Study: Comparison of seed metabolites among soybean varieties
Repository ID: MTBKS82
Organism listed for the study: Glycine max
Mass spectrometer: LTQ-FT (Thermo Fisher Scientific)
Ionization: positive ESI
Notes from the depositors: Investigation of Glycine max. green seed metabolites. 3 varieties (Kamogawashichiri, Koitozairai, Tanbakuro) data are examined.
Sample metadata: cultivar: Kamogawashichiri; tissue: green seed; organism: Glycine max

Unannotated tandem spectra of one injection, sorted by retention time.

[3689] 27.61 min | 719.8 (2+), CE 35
strong (>30%): 975.2 1107.1 607.3 698.8
medium (5-30%): 331.1 588.0 270.5 530.2 312.9 646.9

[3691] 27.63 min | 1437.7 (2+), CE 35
strong (>30%): 597.6 615.3 1275.0 1355.9 1354.8
medium (5-30%): 633.2 1254.5 457.3 711.4 517.5

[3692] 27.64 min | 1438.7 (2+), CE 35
strong (>30%): 1355.9 1356.6 974.9 936.9 615.3 1274.9 1275.8 597.3 439.4
medium (5-30%): 976.2

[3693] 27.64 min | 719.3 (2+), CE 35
strong (>30%): 698.3 454.5 475.2 570.9 700.4 975.1 499.4 1107.3 292.4 251.5

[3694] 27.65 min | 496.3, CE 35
strong (>30%): 478.4 184.1
medium (5-30%): 479.5
weak (<5%): 185.2

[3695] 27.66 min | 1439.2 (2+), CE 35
strong (>30%): 615.4 1356.5 1275.0 975.0 633.0 597.3 1355.5 936.9 421.4 457.3

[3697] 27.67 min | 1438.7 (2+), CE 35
strong (>30%): 615.2 1356.1 1275.1
medium (5-30%): 597.5 1355.0 975.1 439.3 616.3 457.3 633.5

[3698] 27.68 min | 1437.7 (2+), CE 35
strong (>30%): 615.3 1355.6 1274.8 597.4
medium (5-30%): 579.6 633.0 421.3 457.0 1898.8 439.4

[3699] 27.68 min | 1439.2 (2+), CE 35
strong (>30%): 1356.6 1355.8 615.2 1275.1 633.1 597.3
medium (5-30%): 439.3 937.3 975.0 1276.2

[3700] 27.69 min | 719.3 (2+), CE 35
strong (>30%): 693.0 575.7
medium (5-30%): 349.2 423.5 632.8 378.3

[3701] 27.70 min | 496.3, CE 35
strong (>30%): 478.4 184.1
medium (5-30%): 479.5

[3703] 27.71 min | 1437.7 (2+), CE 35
strong (>30%): 439.4 1356.0 597.1 615.2
medium (5-30%): 633.3 1112.4 1274.9 632.5 409.6 1111.7

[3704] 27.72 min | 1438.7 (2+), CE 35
strong (>30%): 1356.2 615.3 1357.0 975.1 1274.8 439.3
medium (5-30%): 597.5 632.9 813.3 1355.2

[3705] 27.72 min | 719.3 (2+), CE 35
strong (>30%): 975.4 575.9 383.2 521.2 474.9 457.2 974.6
medium (5-30%): 380.3 492.7 616.1

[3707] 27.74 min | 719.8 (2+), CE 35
strong (>30%): 975.3 567.8 525.4 475.0 561.4 539.0 976.1 889.3 475.9
medium (5-30%): 958.1

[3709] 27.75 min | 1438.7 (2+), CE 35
strong (>30%): 1356.3 615.3 1275.0 439.3 1355.5 457.2 633.0
medium (5-30%): 1357.5 975.2 421.3

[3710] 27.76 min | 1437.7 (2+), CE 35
strong (>30%): 1356.0 615.4 597.4 1275.0 439.5
medium (5-30%): 1717.0 457.4 1274.1 421.4 632.4

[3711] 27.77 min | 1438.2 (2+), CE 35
strong (>30%): 1355.6 1356.3 1274.8 615.3 633.1 597.5 457.4
medium (5-30%): 439.4 579.5 421.4

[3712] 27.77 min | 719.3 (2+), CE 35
strong (>30%): 975.1 457.3 683.4
medium (5-30%): 957.4 690.3 393.2 367.2 602.4 517.3 1107.1

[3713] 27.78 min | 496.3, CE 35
strong (>30%): 478.4 184.1
medium (5-30%): 479.5

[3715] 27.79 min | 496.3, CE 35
strong (>30%): 478.4 184.1
medium (5-30%): 479.5
weak (<5%): 185.2

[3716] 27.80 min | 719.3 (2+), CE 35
strong (>30%): 475.1 1012.0 699.4 976.1 577.3
medium (5-30%): 700.6 1036.3 975.3 400.2 400.9

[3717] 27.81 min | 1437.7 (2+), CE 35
strong (>30%): 439.5 579.5 1275.1 615.5 614.9 1354.6 1274.0 1241.2 631.5 1324.5

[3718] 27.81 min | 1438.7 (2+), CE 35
strong (>30%): 1356.5 615.3 1275.6 1355.7 597.4
medium (5-30%): 457.3 633.1 1274.7 439.4 938.1

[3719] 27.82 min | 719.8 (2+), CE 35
strong (>30%): 451.4 976.2 457.3 1106.8
medium (5-30%): 680.7 910.2 624.1 626.8 210.3 701.3

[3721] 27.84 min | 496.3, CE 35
strong (>30%): 478.4 184.1
medium (5-30%): 479.4

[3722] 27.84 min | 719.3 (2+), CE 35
strong (>30%): 1032.2 975.0 391.2 270.7 830.8 700.5 632.8 1249.3 1106.9 650.8

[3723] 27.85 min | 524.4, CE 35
strong (>30%): 506.4 184.1
medium (5-30%): 507.4 504.4
weak (<5%): 185.1

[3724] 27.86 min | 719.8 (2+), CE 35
strong (>30%): 701.2 1096.5 365.3 1106.9
medium (5-30%): 284.2 647.8 646.2 610.2 950.6 1091.0

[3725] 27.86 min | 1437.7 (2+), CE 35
strong (>30%): 1355.8 615.6 457.4 1102.5 1275.1
medium (5-30%): 1371.9 1103.7 813.1 580.4 1359.2

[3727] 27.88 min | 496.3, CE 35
strong (>30%): 478.4 184.2
medium (5-30%): 479.4

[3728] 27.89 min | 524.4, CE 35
strong (>30%): 506.4 184.1
medium (5-30%): 507.5 504.4
weak (<5%): 185.0

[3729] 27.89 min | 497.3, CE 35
strong (>30%): 478.4 184.1
medium (5-30%): 479.4
weak (<5%): 480.5 185.1

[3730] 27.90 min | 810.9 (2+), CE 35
strong (>30%): 736.6 679.8 680.6
medium (5-30%): 1164.6 737.5 722.7 788.1 666.1 1165.6 1065.5

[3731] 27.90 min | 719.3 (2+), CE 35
strong (>30%): 607.1 638.7 377.8 699.6 672.5 289.5 700.7 421.4 612.8 865.4

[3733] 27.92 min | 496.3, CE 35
strong (>30%): 478.4 184.1
medium (5-30%): 479.4

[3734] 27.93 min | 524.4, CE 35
strong (>30%): 506.4 184.2
medium (5-30%): 507.5 504.4
weak (<5%): 185.2

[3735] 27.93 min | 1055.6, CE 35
strong (>30%): 421.4 597.5 582.8 988.4 922.9 729.1 439.5 437.4 747.2 752.7

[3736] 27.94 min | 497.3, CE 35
strong (>30%): 478.4 184.1
medium (5-30%): 479.5
weak (<5%): 480.5

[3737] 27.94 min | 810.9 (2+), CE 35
strong (>30%): 680.1 736.4 737.0 1164.5 737.6
medium (5-30%): 666.1 788.2 1165.6 681.0 722.4

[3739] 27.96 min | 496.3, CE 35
strong (>30%): 478.4 184.1
medium (5-30%): 479.5
weak (<5%): 185.2

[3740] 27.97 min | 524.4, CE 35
strong (>30%): 506.4 184.1
medium (5-30%): 507.4 504.4
weak (<5%): 185.1

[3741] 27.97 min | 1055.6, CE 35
strong (>30%): 746.8 758.9 439.3 741.2 597.4 553.2 722.9 421.3 777.1 418.2

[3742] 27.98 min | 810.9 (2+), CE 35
strong (>30%): 736.7 680.6 679.9
medium (5-30%): 737.6 722.7 1164.6 788.2 1165.6 666.5 665.8

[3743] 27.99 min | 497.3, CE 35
strong (>30%): 478.4 184.1
medium (5-30%): 479.4
weak (<5%): 480.6 185.2

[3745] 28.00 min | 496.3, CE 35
strong (>30%): 478.4 184.0
medium (5-30%): 479.5

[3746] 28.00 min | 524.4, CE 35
strong (>30%): 506.4 184.1
medium (5-30%): 507.5
weak (<5%): 504.4

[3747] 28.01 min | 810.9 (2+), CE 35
strong (>30%): 736.6 680.6 679.9
medium (5-30%): 1164.6 666.0 737.5 722.7 1165.6 788.6 793.4

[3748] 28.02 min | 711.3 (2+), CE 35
strong (>30%): 597.6 598.6 959.3 599.6
medium (5-30%): 989.2 638.0 603.5 693.0 331.1 669.5

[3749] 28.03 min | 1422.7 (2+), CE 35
strong (>30%): 1340.0 615.2 813.0 1275.3
medium (5-30%): 1274.6 597.3 457.9 1348.0 579.5 936.8

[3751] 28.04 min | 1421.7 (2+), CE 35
strong (>30%): 615.4 457.6 1267.0 1275.4 403.2 597.4 749.2 823.4 439.3 1352.0

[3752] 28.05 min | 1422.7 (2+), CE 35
strong (>30%): 1339.5 615.0 1340.5 813.4 1330.6 1274.8 457.4 421.4 615.7 958.9

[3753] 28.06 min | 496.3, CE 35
strong (>30%): 478.4 184.1
medium (5-30%): 479.4

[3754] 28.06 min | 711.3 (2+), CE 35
strong (>30%): 597.6 598.7 958.8 599.7
medium (5-30%): 426.1 351.2 335.6 310.0 380.2 431.5

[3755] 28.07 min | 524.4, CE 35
strong (>30%): 506.5 184.2
medium (5-30%): 507.5
weak (<5%): 504.4 185.2

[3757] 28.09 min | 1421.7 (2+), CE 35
strong (>30%): 1347.8 615.4 1340.0 1275.0 1704.8 1880.6 936.9 633.1 1330.4 1112.9

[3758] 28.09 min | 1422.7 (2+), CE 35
strong (>30%): 615.3 1339.5 439.4 457.3 1274.8 813.3 1340.2 597.3
medium (5-30%): 1882.4 1276.2

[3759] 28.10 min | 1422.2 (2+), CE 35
strong (>30%): 1340.0 1275.0 1339.3 439.5 615.7 1330.8
medium (5-30%): 457.3 579.3 633.0 1347.4

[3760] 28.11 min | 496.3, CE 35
strong (>30%): 478.4 184.1
medium (5-30%): 479.4
weak (<5%): 185.1

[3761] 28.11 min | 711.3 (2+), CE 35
strong (>30%): 597.6 598.7
medium (5-30%): 649.4 344.3 836.4 947.6 600.7 835.1 339.3 585.0
